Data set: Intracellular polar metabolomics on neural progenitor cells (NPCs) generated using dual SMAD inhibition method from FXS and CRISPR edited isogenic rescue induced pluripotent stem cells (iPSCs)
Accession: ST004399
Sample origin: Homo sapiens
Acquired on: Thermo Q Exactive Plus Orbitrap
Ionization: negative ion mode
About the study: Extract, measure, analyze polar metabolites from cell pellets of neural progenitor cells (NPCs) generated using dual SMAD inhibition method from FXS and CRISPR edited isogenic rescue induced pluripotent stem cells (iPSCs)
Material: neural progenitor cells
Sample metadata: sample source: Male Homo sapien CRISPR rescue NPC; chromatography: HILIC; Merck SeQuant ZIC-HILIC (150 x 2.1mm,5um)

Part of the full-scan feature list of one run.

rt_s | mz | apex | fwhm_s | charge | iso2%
9 | 134.041 | 3.5e5 | 7 | - | -
9 | 92.032 | 1.2e5 | 7 | - | -
11 | 134.051 | 3.7e5 | 10 | - | -
11 | 155.035 | 1.2e5 | 9 | - | -
11 | 199.073 | 1.1e5 | 6 | - | -
11 | 180.077 | 1.0e5 | 9 | - | -
11 | 79.029 | 8.8e4 | 9 | - | -
11 | 107.060 | 8.5e4 | 11 | - | -
14 | 134.041 | 3.9e5 | 10 | - | -
15 | 134.041 | 3.5e5 | 10 | - | -
16 | 82.065 | 8.9e4 | 9 | - | -
18 | 134.051 | 3.8e5 | 26 | - | -
19 | 168.049 | 8.5e4 | 10 | - | -
21 | 76.003 | 4.8e5 | 19 | - | -
21 | 134.071 | 4.0e5 | 29 | - | -
21 | 134.041 | 3.7e5 | 6 | - | -
21 | 152.045 | 3.6e5 | 9 | - | -
21 | 140.045 | 2.0e5 | 17 | - | -
21 | 104.024 | 1.7e5 | 16 | - | -
21 | 126.018 | 1.6e5 | 46 | - | -
21 | 100.003 | 1.3e5 | 14 | - | -
21 | 125.071 | 1.2e5 | 19 | - | -
21 | 123.066 | 1.2e5 | 6 | - | -
21 | 172.070 | 1.1e5 | 7 | - | -
21 | 84.044 | 1.1e5 | 23 | - | -
21 | 106.036 | 1.1e5 | 6 | - | -
21 | 139.014 | 1.0e5 | 6 | - | -
21 | 73.016 | 1.0e5 | 6 | - | -
21 | 204.052 | 1.0e5 | 9 | - | -
21 | 158.054 | 9.5e4 | 14 | - | -
21 | 218.068 | 8.5e4 | 6 | - | -
22 | 163.050 | 9.9e4 | 16 | - | -
24 | 156.943 | 9.8e4 | 16 | - | -
24 | 220.083 | 9.3e4 | 10 | - | -
25 | 121.028 | 2.0e5 | 7 | - | -
25 | 192.066 | 1.0e5 | 11 | - | -
25 | 118.926 | 9.6e4 | 19 | - | -
26 | 122.060 | 3.9e5 | 6 | - | -
26 | 164.071 | 1.4e5 | 6 | - | -
26 | 153.055 | 1.0e5 | 19 | - | -
